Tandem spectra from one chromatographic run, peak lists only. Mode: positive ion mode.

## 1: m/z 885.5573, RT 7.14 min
<mz>163.127 184.055 459.215 473.227 474.239 487.257 488.252 515.242 516.250 517.247 547.268 548.270 575.265 576.267 577.271 592.262 593.273 594.276 825.532 826.534 827.559 828.552 869.560 870.565 881.610 882.615 883.623 885.556</mz>
<abundance>10 14 26 25 16 13 9 110 32 10 46 19 434 187 26 14 48 16 25 25 25 15 28 28 15 18 64 999</abundance>

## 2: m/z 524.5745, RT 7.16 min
<mz>83.054 95.058 97.074 121.075 125.034 135.093 137.107 161.001 235.190 251.185 254.268 268.287 269.288 272.284 273.282 282.303 296.319 297.323 300.313 352.382 477.347 506.565 507.567 521.394 522.381 522.463 522.594 524.574</mz>
<abundance>13 11 10 12 11 10 8 13 9 8 15 389 72 37 10 10 303 78 38 9 17 83 44 9 9 36 333 999</abundance>

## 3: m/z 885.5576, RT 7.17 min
<mz>184.056 227.112 253.181 293.202 459.217 473.229 487.245 515.240 516.249 517.250 533.253 547.272 548.271 575.264 576.265 577.271 592.268 593.274 825.541 826.534 827.539 828.556 869.562 870.572 881.615 882.588 883.626 885.557</mz>
<abundance>9 12 8 12 21 20 26 92 24 9 12 38 13 326 118 9 12 42 19 24 25 14 27 12 10 21 83 999</abundance>

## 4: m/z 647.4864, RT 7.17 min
<mz>95.056 109.075 147.096 161.114 175.128 184.054 191.094 207.084 217.139 221.098 313.267 331.179 333.197 335.210 336.212 349.225 389.227 391.238 392.242 411.357 477.353 507.357 515.334 627.462 644.489 644.539 645.471 647.486</mz>
<abundance>41 20 15 16 17 26 18 17 15 26 20 14 22 155 25 15 15 116 30 18 18 28 18 17 45 28 219 999</abundance>

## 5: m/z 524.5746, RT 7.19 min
<mz>109.074 123.090 135.094 149.111 158.056 179.085 254.271 259.045 268.287 269.290 270.301 272.283 282.304 296.320 297.323 300.314 301.322 324.352 506.563 507.565 508.571 521.374 521.446 522.409 522.465 522.594 524.573</mz>
<abundance>11 13 13 9 9 8 13 20 322 67 21 29 20 351 79 47 13 8 99 53 8 14 9 14 43 364 999</abundance>

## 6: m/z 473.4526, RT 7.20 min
<mz>69.036 81.038 83.055 93.040 95.057 97.072 107.057 109.075 111.089 121.075 123.091 125.070 135.092 136.098 137.110 139.089 149.109 151.127 153.105 163.128 177.145 205.028 317.314 335.324 401.407 402.412 419.420 471.339</mz>
<abundance>159 346 414 250 643 525 311 405 185 571 369 312 822 121 265 121 469 125 181 239 202 794 231 172 563 237 478 999</abundance>

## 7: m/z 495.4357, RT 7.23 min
<mz>85.072 86.027 95.059 97.071 111.089 121.075 147.090 158.134 209.058 233.022 237.094 240.253 241.104 242.267 267.199 268.288 269.289 296.320 297.322 453.330 478.529 482.387 492.348 492.398 493.226 493.371 493.406 495.435</mz>
<abundance>9 6 10 8 9 7 8 7 7 11 8 37 7 7 9 65 23 50 10 8 22 7 7 10 9 10 15 999</abundance>

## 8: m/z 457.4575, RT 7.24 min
<mz>67.021 69.037 71.052 79.022 81.039 82.043 83.055 85.070 93.041 95.056 96.060 97.072 109.074 110.078 111.090 113.069 123.091 124.096 125.108 137.109 138.112 151.127 165.143 319.324 333.341 403.423 404.428 421.436</mz>
<abundance>95 76 32 36 349 32 125 44 27 999 109 205 570 63 101 131 318 38 32 177 26 78 41 38 23 172 61 83</abundance>

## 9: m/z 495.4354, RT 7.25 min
<mz>95.055 97.073 109.074 121.074 173.109 230.232 240.253 241.112 241.257 244.253 254.271 267.195 268.288 269.290 272.279 296.321 297.321 451.354 453.321 464.408 478.491 478.529 479.532 492.415 493.356 493.423 495.435</mz>
<abundance>46 20 42 30 17 17 175 22 23 19 29 21 181 29 20 142 47 19 18 19 26 75 23 27 24 43 999</abundance>

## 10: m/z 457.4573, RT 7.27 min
<mz>67.021 69.036 79.022 81.039 82.042 83.055 85.071 93.041 95.056 96.060 97.072 98.075 109.074 110.078 111.090 113.069 123.091 124.096 125.107 137.108 151.126 165.142 319.326 337.336 403.423 404.428 411.356 421.435</mz>
<abundance>122 67 27 332 27 117 37 37 999 117 193 21 571 64 113 150 355 29 28 191 91 48 28 22 231 87 27 75</abundance>

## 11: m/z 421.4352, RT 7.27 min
<mz>67.022 69.037 81.039 83.054 93.041 95.056 96.059 97.072 107.057 109.075 111.091 113.069 119.059 121.075 123.090 125.034 133.075 135.091 137.108 141.029 149.108 153.032 154.036 163.126 166.101 189.145 407.360 419.342</mz>
<abundance>36 34 95 56 29 237 53 65 60 159 41 41 28 67 111 28 28 41 84 30 35 999 101 29 35 45 35 103</abundance>

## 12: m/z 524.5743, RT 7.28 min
<mz>81.038 95.056 109.075 177.071 254.270 268.288 269.289 270.293 272.280 273.284 282.301 296.320 297.322 298.325 300.315 406.305 485.355 506.565 507.569 508.567 521.434 522.463 522.595 524.575</mz>
<abundance>10 9 7 16 10 341 63 7 28 17 19 360 88 12 44 17 7 85 31 10 9 77 357 999</abundance>

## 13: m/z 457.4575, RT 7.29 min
<mz>67.021 69.037 71.053 79.023 81.039 82.042 83.054 85.071 93.040 95.056 96.059 97.072 98.076 109.074 110.077 111.090 113.069 123.091 124.095 125.106 137.108 151.126 165.143 319.324 403.424 404.427 421.436</mz>
<abundance>104 55 25 27 363 35 122 40 32 999 98 201 29 533 53 88 141 280 45 38 170 80 46 35 178 64 63</abundance>

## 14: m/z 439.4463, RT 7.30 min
<mz>67.021 79.023 81.038 83.054 95.056 96.060 97.072 109.073 111.088 113.069 123.092 125.109 135.095 137.108 139.124 147.093 149.109 151.128 163.127 173.000 174.006 380.421 397.337 403.423 420.430 422.427 437.189 437.360</mz>
<abundance>70 106 214 89 999 151 353 532 70 68 325 59 84 270 108 80 102 148 60 781 85 118 92 98 59 68 238 115</abundance>

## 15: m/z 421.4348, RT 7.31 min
<mz>81.039 93.040 95.056 97.072 107.057 109.074 121.076 123.092 125.034 135.093 137.109 141.031 147.095 149.110 151.126 153.032 154.036 161.111 177.144 189.143 191.160 203.160 205.178 245.211 271.228 403.421 419.340 419.426</mz>
<abundance>41 23 161 34 29 89 49 65 36 35 26 30 27 24 21 999 106 28 25 25 22 21 22 20 22 20 74 40</abundance>

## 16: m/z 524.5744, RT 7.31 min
<mz>85.070 121.077 147.094 177.069 254.269 268.287 269.290 270.296 272.283 282.302 296.320 297.322 298.329 300.315 352.385 406.308 490.498 506.564 507.566 521.417 522.464 522.595 524.574</mz>
<abundance>7 9 8 8 8 346 75 17 44 21 369 72 11 39 8 10 8 80 32 12 70 331 999</abundance>

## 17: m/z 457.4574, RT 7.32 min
<mz>67.021 69.037 71.053 79.023 81.038 82.043 83.055 85.070 93.040 95.056 96.060 97.072 109.074 110.077 111.090 113.069 123.091 124.094 125.108 137.108 151.126 165.143 319.326 333.340 403.424 404.428 411.354 421.436</mz>
<abundance>107 66 21 37 377 36 125 67 29 999 94 220 521 56 123 132 300 41 22 181 86 36 22 22 175 91 29 59</abundance>

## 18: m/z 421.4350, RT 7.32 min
<mz>81.038 83.055 95.057 105.041 107.058 109.073 119.058 121.075 123.092 125.034 133.076 135.093 137.108 147.093 149.108 151.125 153.032 154.035 161.110 163.127 175.126 177.143 189.147 205.176 217.180 407.359 419.344 419.430</mz>
<abundance>123 63 250 61 94 239 55 70 156 51 46 119 121 47 97 47 999 96 60 76 64 52 76 50 55 55 109 52</abundance>

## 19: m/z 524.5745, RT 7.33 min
<mz>95.056 123.091 163.126 254.268 268.286 269.291 270.307 272.282 282.303 296.320 297.324 298.325 300.317 324.352 352.386 406.304 490.494 506.561 507.567 508.569 521.420 522.464 522.594 524.575</mz>
<abundance>14 10 8 12 346 76 15 48 15 330 86 9 36 10 8 8 9 73 44 11 9 83 346 999</abundance>

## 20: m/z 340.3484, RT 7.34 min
<mz>102.064 116.081 135.091 256.253 296.323 338.273 338.332 340.346</mz>
<abundance>48 51 84 54 42 133 61 999</abundance>

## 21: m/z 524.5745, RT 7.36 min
<mz>95.058 109.073 111.089 121.075 135.093 163.128 254.272 268.287 269.290 270.294 272.281 282.306 283.305 293.272 294.303 296.320 297.323 300.314 301.319 352.391 489.462 490.497 506.562 507.567 508.572 522.464 522.595 524.574</mz>
<abundance>9 13 9 13 8 11 12 328 77 11 30 13 9 15 8 352 107 36 13 11 10 9 105 31 9 73 316 999</abundance>

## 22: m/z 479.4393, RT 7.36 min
<mz>81.038 107.057 119.062 121.076 135.091 167.052 195.079 217.030 219.196 237.089 433.355 435.353 460.414 476.349 476.411 477.313 477.378 477.428 479.440</mz>
<abundance>72 51 53 54 80 56 93 119 61 63 57 70 81 57 162 53 100 173 999</abundance>

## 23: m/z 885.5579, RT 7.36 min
<mz>119.061 293.199 331.182 437.190 473.238 487.244 515.245 516.260 533.249 547.267 548.277 575.265 576.266 577.272 592.269 593.271 594.270 722.616 825.537 826.534 827.551 828.554 869.537 881.600 882.619 882.679 883.617 885.557</mz>
<abundance>8 8 8 27 8 13 30 9 8 43 16 137 49 8 11 23 13 7 52 15 22 7 7 8 12 10 20 999</abundance>

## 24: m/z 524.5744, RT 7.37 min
<mz>85.070 95.057 111.090 133.077 135.092 147.094 163.128 181.142 240.253 254.273 268.287 269.290 270.301 272.281 282.306 296.320 297.323 298.328 300.316 301.318 489.466 506.564 507.566 508.569 521.404 522.463 522.595 524.574</mz>
<abundance>10 12 14 11 9 10 13 9 9 17 401 89 14 44 14 376 111 16 42 14 11 89 39 17 11 104 311 999</abundance>

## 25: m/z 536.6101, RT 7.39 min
<mz>260.222 284.284 284.316 285.320 311.287 490.455 491.462 505.357 533.463 534.385 534.467 534.592 536.610</mz>
<abundance>14 27 23 13 17 43 15 16 639 23 408 20 999</abundance>

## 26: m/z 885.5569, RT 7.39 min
<mz>177.103 223.078 349.230 429.322 437.190 473.234 487.246 488.243 515.241 516.247 547.269 548.275 575.266 576.266 577.271 591.273 593.271 594.269 609.269 825.542 826.544 827.543 828.563 881.638 882.609 882.687 883.613 885.557</mz>
<abundance>10 10 13 10 38 12 21 15 31 31 88 16 292 89 16 12 42 20 11 28 15 21 10 11 30 12 45 999</abundance>

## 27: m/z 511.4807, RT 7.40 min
<mz>81.039 83.055 93.040 95.056 97.072 107.058 109.074 111.089 121.075 122.080 123.091 135.093 136.096 137.108 149.110 163.127 256.249 333.341 415.424 416.428 432.451 433.435 434.440 458.432 476.445 477.446 508.579 509.582</mz>
<abundance>210 140 185 441 193 215 343 128 883 103 180 999 144 86 419 109 79 74 935 384 98 417 144 150 260 113 762 454</abundance>

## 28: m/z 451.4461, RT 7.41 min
<mz>71.053 81.039 93.040 95.056 97.073 107.058 109.074 121.076 123.090 135.093 149.110 185.077 187.017 187.056 188.025 191.158 213.073 352.383 380.419 432.452 433.449 436.440 448.391 448.443 449.197 449.246 449.294 449.356</mz>
<abundance>70 108 148 153 107 82 100 249 107 165 97 74 999 301 65 77 60 73 63 344 102 108 119 90 66 85 66 154</abundance>

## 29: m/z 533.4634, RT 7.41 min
<mz>107.058 109.073 123.090 133.078 147.022 165.032 260.223 262.240 282.259 282.300 284.282 284.322 296.316 331.211 458.400 490.457 491.459 505.366 530.410 530.466 530.536 531.442 533.463</mz>
<abundance>6 8 8 5 7 5 6 5 6 6 21 18 9 5 9 55 21 8 6 8 5 64 999</abundance>

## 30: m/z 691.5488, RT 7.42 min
<mz>109.074 123.089 147.093 149.072 149.111 153.066 155.085 181.104 182.102 183.118 184.055 189.107 193.109 259.188 301.168 321.225 381.255 395.230 423.358 425.344 589.466 661.510 688.490 688.534 688.635 689.437 689.502 691.549</mz>
<abundance>8 7 9 8 12 7 7 29 11 7 12 6 8 7 19 6 9 6 7 8 7 6 19 22 8 14 66 999</abundance>

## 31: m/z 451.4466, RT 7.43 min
<mz>81.039 93.040 95.055 97.072 109.074 121.075 135.094 137.107 149.112 163.127 187.017 187.054 188.023 205.030 380.415 408.450 415.426 430.430 432.419 432.452 433.425 433.466 448.361 448.465 449.217 449.256 449.372 451.445</mz>
<abundance>35 32 84 91 53 106 81 34 91 35 999 114 70 94 45 37 32 36 96 238 37 58 74 35 68 39 184 38</abundance>

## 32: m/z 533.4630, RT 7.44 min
<mz>71.052 79.023 82.991 95.056 104.974 109.073 123.091 147.023 149.112 189.073 193.065 223.192 260.227 282.266 284.286 284.320 427.317 443.356 459.401 490.456 491.462 500.378 505.363 530.461 531.402 531.446 533.463</mz>
<abundance>8 9 7 7 6 9 19 25 6 8 6 6 9 10 14 28 6 6 6 35 10 6 9 14 41 73 999</abundance>

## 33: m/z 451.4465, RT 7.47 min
<mz>69.037 81.039 83.056 93.040 95.057 107.057 109.075 111.089 119.059 121.075 123.091 125.105 135.093 137.075 137.107 149.109 161.110 163.125 177.144 187.018 187.131 205.029 430.422 432.448 433.431 448.360 449.191 449.378</mz>
<abundance>46 98 72 66 139 74 130 39 50 89 59 40 81 39 37 102 46 56 42 999 40 90 82 195 63 85 89 72</abundance>

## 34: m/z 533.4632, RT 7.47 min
<mz>82.989 119.059 121.075 123.091 135.093 147.021 155.082 189.073 262.240 263.246 282.268 284.278 284.317 296.324 380.415 392.345 458.389 473.426 490.455 491.459 492.451 514.462 518.397 518.525 530.470 531.393 531.441 533.463</mz>
<abundance>11 10 7 12 7 6 7 8 11 7 6 6 23 7 8 6 11 10 45 22 6 6 8 7 16 37 53 999</abundance>

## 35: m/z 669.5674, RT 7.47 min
<mz>81.039 95.057 109.072 121.076 123.093 135.092 147.094 163.127 164.132 181.140 182.143 191.157 209.173 219.197 237.205 361.302 379.314 380.320 397.325 407.348 411.358 417.367 435.379 436.382 453.388 666.478 666.736 667.481</mz>
<abundance>118 169 97 125 88 154 100 588 182 470 156 92 88 98 300 167 416 100 220 85 115 253 311 121 198 999 222 395</abundance>

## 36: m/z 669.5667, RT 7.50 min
<mz>81.040 95.055 97.072 107.059 119.058 121.077 123.095 125.070 135.092 163.127 181.137 204.094 215.122 217.137 237.206 341.166 353.394 379.311 411.361 417.369 435.375 453.381 454.394 666.480 666.634 666.733 667.486 669.564</mz>
<abundance>70 108 86 83 81 91 97 79 72 182 271 117 96 135 119 89 94 187 76 113 91 95 72 999 75 418 423 120</abundance>

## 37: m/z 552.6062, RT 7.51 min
<mz>268.286 282.303 296.320 297.324 298.328 300.315 301.319 324.353 534.595 535.600 550.628 552.606</mz>
<abundance>16 25 626 149 15 60 13 14 72 35 55 999</abundance>

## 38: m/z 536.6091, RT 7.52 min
<mz>107.060 109.074 149.109 175.127 208.186 256.250 262.237 268.285 282.265 282.308 283.252 284.282 284.320 285.316 296.323 311.283 440.383 478.500 479.490 490.456 491.459 520.581 533.359 533.463 534.388 534.466 534.593 536.610</mz>
<abundance>6 7 7 6 9 13 7 8 12 7 6 24 30 8 11 19 18 6 7 17 7 13 9 184 13 129 14 999</abundance>

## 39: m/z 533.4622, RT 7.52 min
<mz>95.056 121.074 123.091 147.019 157.083 161.074 181.032 215.134 215.161 234.208 239.236 259.190 262.245 284.281 284.321 392.343 490.454 516.446 518.386 518.517 530.272 530.431 530.457 530.529 531.381 531.441 531.535 533.462</mz>
<abundance>34 49 43 24 27 30 30 38 31 24 23 24 32 34 141 27 56 24 24 26 26 48 56 31 147 130 40 999</abundance>

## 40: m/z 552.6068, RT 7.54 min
<mz>262.240 268.286 282.305 296.320 297.323 298.325 300.315 301.316 324.353 534.595 535.598 550.625 552.606</mz>
<abundance>16 12 19 598 138 15 58 13 17 83 45 58 999</abundance>

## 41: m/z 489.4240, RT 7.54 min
<mz>428.310 464.441 474.425 486.409 487.331 487.409 489.425</mz>
<abundance>13 10 8 14 14 378 999</abundance>

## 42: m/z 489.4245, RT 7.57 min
<mz>487.408 489.424</mz>
<abundance>319 999</abundance>

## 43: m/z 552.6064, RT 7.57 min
<mz>282.304 296.321 297.324 298.331 300.315 301.320 534.596 535.601 550.625 552.607</mz>
<abundance>20 509 115 10 64 12 62 34 51 999</abundance>

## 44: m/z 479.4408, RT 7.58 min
<mz>83.057 95.056 97.035 107.060 121.076 123.017 125.069 135.093 363.354 429.407 435.358 446.358 460.456 464.479 476.350 476.424 477.263 477.355 477.417 479.438</mz>
<abundance>19 22 19 50 36 25 20 30 18 23 24 18 27 18 25 40 27 35 28 999</abundance>

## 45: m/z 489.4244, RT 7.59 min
<mz>487.408 489.424</mz>
<abundance>295 999</abundance>

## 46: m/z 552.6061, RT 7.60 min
<mz>268.287 282.303 296.320 297.324 300.315 301.319 534.595 535.597 550.626 552.606</mz>
<abundance>12 25 491 125 51 16 85 28 51 999</abundance>

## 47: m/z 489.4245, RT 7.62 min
<mz>487.408 489.424</mz>
<abundance>413 999</abundance>

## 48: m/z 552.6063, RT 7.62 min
<mz>268.289 282.303 296.320 297.323 298.329 300.316 301.321 324.357 534.596 535.599 550.623 552.606</mz>
<abundance>13 19 535 127 15 57 15 16 78 39 53 999</abundance>

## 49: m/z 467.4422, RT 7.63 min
<mz>81.039 83.055 85.071 91.026 95.056 97.072 105.042 107.057 109.074 111.090 119.059 121.075 123.091 133.076 135.093 137.072 147.094 149.111 151.089 161.111 165.106 175.129 179.124 189.145 413.407 414.409 431.419 464.405</mz>
<abundance>311 425 216 220 650 668 261 344 999 408 480 515 398 507 462 209 831 303 402 652 288 513 262 478 575 243 375 272</abundance>

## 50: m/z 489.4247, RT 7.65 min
<mz>487.349 487.408 489.424</mz>
<abundance>9 317 999</abundance>

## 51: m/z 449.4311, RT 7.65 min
<mz>81.039 83.055 93.040 95.057 97.073 106.039 109.075 111.092 119.060 121.077 133.076 135.092 137.109 147.094 149.111 151.091 163.127 175.127 413.411 428.420 429.424 430.425 432.453 433.458 446.393 446.432 447.364 447.432</mz>
<abundance>51 49 25 47 65 27 42 21 38 66 48 38 22 45 33 34 29 46 51 999 470 106 92 41 21 73 48 29</abundance>

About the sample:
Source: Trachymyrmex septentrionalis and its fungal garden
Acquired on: impact HD
This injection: material: fungus garden; latitude and longitude as deposited: 39.92 N, 74.52 W; extract: dichloromethane:methanol 2:1
Study: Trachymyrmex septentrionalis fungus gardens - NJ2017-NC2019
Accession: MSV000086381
